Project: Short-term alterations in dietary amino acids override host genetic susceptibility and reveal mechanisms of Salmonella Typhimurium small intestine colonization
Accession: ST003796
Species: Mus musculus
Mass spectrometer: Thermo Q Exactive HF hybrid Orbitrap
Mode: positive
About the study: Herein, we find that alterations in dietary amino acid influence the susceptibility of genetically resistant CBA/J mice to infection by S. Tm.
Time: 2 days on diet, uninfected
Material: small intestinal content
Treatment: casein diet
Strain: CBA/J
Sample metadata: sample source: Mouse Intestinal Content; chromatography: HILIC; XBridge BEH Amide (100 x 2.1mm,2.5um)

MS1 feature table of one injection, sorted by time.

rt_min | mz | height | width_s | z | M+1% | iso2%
5.20 | 691.369 | 3.3e5 | 4 | - | - | -
5.20 | 229.155 | 2.6e6 | 2 | - | - | -
5.21 | 612.270 | 3.2e6 | 6 | - | - | -
5.21 | 693.362 | 1.6e6 | 5 | 1 | 33 | 6
5.21 | 513.299 | 1.3e6 | 6 | - | - | -
5.21 | 531.310 | 1.1e6 | 6 | 1 | 31 | 3
5.21 | 616.222 | 6.9e5 | 5 | - | - | -
5.22 | 544.312 | 4.7e5 | 6 | - | - | -
5.24 | 313.121 | 7.2e5 | 4 | 1 | 14 | 5
5.25 | 603.314 | 4.4e5 | 5 | 1 | 32 | 7
5.25 | 74.096 | 3.5e6 | 2 | - | - | -
5.25 | 229.155 | 3.3e6 | 3 | - | - | -
5.25 | 118.086 | 1.1e6 | 8 | 1 | 6 | -
5.25 | 116.071 | 4.5e5 | 50 | - | - | -
5.28 | 464.283 | 4.2e5 | 5 | 1 | 27 | -
5.28 | 679.383 | 2.2e6 | 6 | 1 | 38 | 6
5.29 | 229.155 | 3.6e6 | 2 | - | - | -
5.29 | 288.192 | 5.8e5 | 6 | 1 | 14 | -
5.29 | 276.134 | 1.3e6 | 5 | 1 | 16 | -
5.29 | 183.080 | 6.7e5 | 5 | - | - | -
5.31 | 345.213 | 1.5e6 | 6 | 1 | 18 | -
5.31 | 367.195 | 7.3e5 | 5 | - | - | -
5.31 | 360.192 | 5.4e5 | 18 | 1 | 23 | -
5.31 | 150.113 | 4.7e5 | 6 | - | - | -
5.32 | 176.066 | 3.9e5 | 10 | - | - | -
5.32 | 609.251 | 9.3e5 | 5 | 1 | 29 | -
5.32 | 793.451 | 6.1e5 | 5 | 1 | 40 | -
5.33 | 456.207 | 8.2e5 | 4 | 1 | 23 | 5
5.33 | 230.158 | 4.8e5 | 14 | - | - | -
5.33 | 517.277 | 7.9e5 | 4 | 1 | 24 | -
5.33 | 133.099 | 4.0e5 | 6 | - | - | -
5.33 | 807.430 | 3.6e5 | 4 | - | - | -
5.33 | 251.137 | 3.4e5 | 8 | - | - | -
5.34 | 510.329 | 5.6e5 | 7 | 1 | 28 | -
5.34 | 694.366 | 4.1e5 | 5 | - | - | -
5.35 | 359.229 | 2.7e6 | 4 | - | - | -
5.35 | 347.095 | 1.9e6 | 6 | - | - | -
5.35 | 237.123 | 1.3e6 | 4 | - | - | -
5.35 | 528.285 | 4.8e5 | 6 | 1 | 23 | -
5.35 | 565.298 | 1.4e6 | 4 | 1 | 26 | 5
5.35 | 693.362 | 1.2e6 | 5 | - | - | -
5.35 | 644.394 | 1.1e6 | 4 | 1 | 35 | 5
5.35 | 381.211 | 8.0e5 | 4 | 1 | 24 | -
5.35 | 587.280 | 7.7e5 | 4 | 1 | 30 | 5
5.36 | 480.281 | 3.7e5 | 6 | 1 | 31 | -
5.36 | 535.281 | 5.5e5 | 5 | - | - | -
5.36 | 360.232 | 4.3e5 | 4 | 1 | 9 | -
5.36 | 244.079 | 3.9e5 | 6 | - | - | -
5.36 | 74.096 | 3.3e6 | 2 | - | - | -
5.36 | 152.057 | 7.4e5 | 5 | - | - | -
5.37 | 389.239 | 5.6e5 | 5 | 1 | 20 | -
5.38 | 284.099 | 1.2e6 | 5 | 1 | 12 | -
5.38 | 425.237 | 2.5e6 | 4 | 1 | 18 | 2
5.38 | 306.081 | 9.4e5 | 4 | 1 | 10 | -
5.38 | 84.912 | 7.1e5 | 2 | - | - | -
5.39 | 225.121 | 1.1e6 | 4 | 1 | 9 | -
5.39 | 521.282 | 5.7e5 | 4 | 1 | 22 | -
5.39 | 447.292 | 3.5e5 | 4 | 1 | 21 | -
5.39 | 158.118 | 4.1e5 | 6 | 1 | 10 | -
5.39 | 501.282 | 3.3e5 | 4 | 1 | 29 | -
5.40 | 577.334 | 8.9e5 | 3 | 1 | 30 | 6
5.40 | 416.250 | 4.0e5 | 3 | 1 | 20 | -
5.40 | 84.912 | 1.0e6 | 3 | - | - | -
5.40 | 86.909 | 4.9e5 | 2 | - | - | -
5.40 | 300.144 | 3.3e5 | 6 | 1 | 18 | -
5.41 | 133.105 | 3.2e6 | 2 | - | - | -
5.41 | 599.316 | 3.8e5 | 3 | 1 | 29 | -
5.41 | 74.096 | 3.6e6 | 1 | - | - | -
5.42 | 441.211 | 8.6e5 | 2 | 1 | 21 | 7
5.42 | 281.150 | 7.0e5 | 4 | 1 | 15 | -
5.42 | 202.119 | 5.8e5 | 5 | 1 | 11 | -
5.42 | 86.909 | 4.4e5 | 2 | - | - | -
5.42 | 276.144 | 3.8e5 | 4 | - | - | -
5.42 | 322.055 | 4.8e5 | 2 | 1 | 11 | 8
5.43 | 74.096 | 3.5e6 | 1 | - | - | -
5.45 | 122.924 | 5.8e5 | 1 | - | - | -
5.45 | 74.096 | 3.4e6 | 1 | - | - | -
5.46 | 122.924 | 1.2e6 | 1 | - | - | -
5.47 | 122.924 | 2.3e6 | 1 | - | - | -
5.47 | 206.886 | 6.7e5 | 2 | - | - | -
5.48 | 124.923 | 4.2e5 | 2 | - | - | -
5.48 | 74.096 | 3.6e6 | 6 | - | - | -
5.50 | 206.886 | 1.6e6 | 1 | - | - | -
5.50 | 203.139 | 1.2e6 | 1 | - | - | -
5.50 | 237.123 | 4.6e5 | 4 | 1 | 15 | -
5.51 | 311.160 | 3.6e5 | 7 | 1 | 18 | -
5.52 | 206.886 | 2.4e6 | 4 | - | - | -
5.52 | 542.731 | 1.1e6 | 6 | - | - | -
5.52 | 374.808 | 5.9e5 | 5 | 1 | 5 | 37
5.52 | 544.729 | 5.4e5 | 6 | 1 | 7 | 21
5.52 | 710.654 | 5.4e5 | 6 | 1 | 15 | 59
5.52 | 794.615 | 4.6e5 | 6 | 1 | 34 | 84
5.53 | 458.770 | 1.2e6 | 6 | 1 | 6 | 40
5.53 | 626.692 | 5.8e5 | 6 | 1 | 8 | 55
5.53 | 74.096 | 3.2e6 | 1 | - | - | -
5.53 | 208.884 | 5.6e5 | 3 | - | - | -
5.53 | 157.046 | 3.5e5 | 1 | - | - | -
5.56 | 150.058 | 3.3e6 | 1 | - | - | -
5.57 | 132.102 | 1.4e6 | 11 | - | - | -
5.58 | 74.096 | 3.5e6 | 4 | - | - | -
